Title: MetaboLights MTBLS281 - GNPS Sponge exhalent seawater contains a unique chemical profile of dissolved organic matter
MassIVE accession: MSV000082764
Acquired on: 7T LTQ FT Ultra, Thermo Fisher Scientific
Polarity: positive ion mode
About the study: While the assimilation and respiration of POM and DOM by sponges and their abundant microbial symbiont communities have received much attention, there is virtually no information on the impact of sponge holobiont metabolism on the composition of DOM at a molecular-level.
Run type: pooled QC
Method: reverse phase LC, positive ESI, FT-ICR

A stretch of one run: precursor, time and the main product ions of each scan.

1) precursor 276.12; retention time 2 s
104.8761 17
123.0000 3
163.1256 17
230.1812 34
234.1667 5
248.1222 100
257.9892 80

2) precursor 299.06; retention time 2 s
107.0016 21
124.0833 6
186.0326 14
207.1978 38
213.9469 29
215.0679 30
230.1667 5
240.9167 5
263.0934 29
281.0804 100

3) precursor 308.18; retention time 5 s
133.0840 14
224.0389 4
252.1134 100
253.1449 13
280.2020 4
308.1840 100

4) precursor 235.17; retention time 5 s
80.9659 6
115.0339 4
123.0236 6
140.1179 4
166.0296 3
175.2070 3
179.0650 100
207.0246 5
217.0337 22
218.0367 3

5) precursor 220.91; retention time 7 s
72.9374 84
82.9515 12
111.0868 11
133.1576 10
135.1497 15
152.9168 35
163.2017 13
164.0324 8
165.0536 23
174.8750 25
178.9747 39
193.1720 15
203.1906 32
205.1183 100
206.2521 25

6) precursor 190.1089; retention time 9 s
107.9330 6
109.0509 7
109.9038 7
111.1473 6
121.9514 8
123.0122 13
134.0684 6
136.0423 6
136.9716 6
147.0667 7
147.9429 37
149.0441 97
149.9631 69
161.1425 5
162.0176 12
163.0441 100
173.0011 39
174.9541 5

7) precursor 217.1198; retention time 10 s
134.0240 13
134.9821 10
148.9611 11
150.1083 9
151.0073 9
161.0241 10
163.0539 8
173.9939 15
175.0506 93
175.9900 100
177.0725 61
188.0050 11
189.0092 27
190.1000 43
199.1231 11
200.0587 48
201.0718 14
202.1767 9

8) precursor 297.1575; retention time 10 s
189.0704 22
214.1660 27
215.0358 26
216.9883 28
230.1124 24
238.2124 18
239.0716 18
243.0066 16
254.1735 38
255.0961 82
256.1155 100
257.1916 59
268.1510 20
269.0730 37
270.1123 57
278.2223 24
279.1321 49
280.1090 61

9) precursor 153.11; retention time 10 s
82.8719 8
85.0034 5
97.0838 6
98.0978 5
98.9631 4
108.9719 4
109.8815 25
110.9592 51
111.8575 100
113.0310 5
122.9166 6
123.9786 12
124.9903 52
125.9529 32
131.9210 31
134.9665 34
135.9592 54
138.9173 5

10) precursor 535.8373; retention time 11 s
254.0875 18
380.2897 17
437.3723 23
449.4343 24
451.7917 22
489.0993 17
489.9620 19
491.3001 27
494.1702 100
506.6176 21
507.5742 19
508.2664 18
512.8761 16
516.6821 16
517.4933 39
518.2694 44
519.2380 21
523.8902 17

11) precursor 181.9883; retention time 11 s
122.0227 5
136.0738 7
136.9467 3
138.0460 4
138.9293 7
139.9364 39
140.8790 100
149.9996 10
153.1037 6
154.0574 12
163.0956 6
164.0094 17
164.9764 4

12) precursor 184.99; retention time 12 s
85.0507 4
110.8657 4
112.9559 4
123.0282 4
124.9906 7
126.8841 3
139.0056 9
139.9661 7
140.9335 100
142.1237 8
143.0345 15
143.8942 87
149.0714 8
153.0196 7
157.0035 9
166.2112 5
167.1008 50
168.0336 4
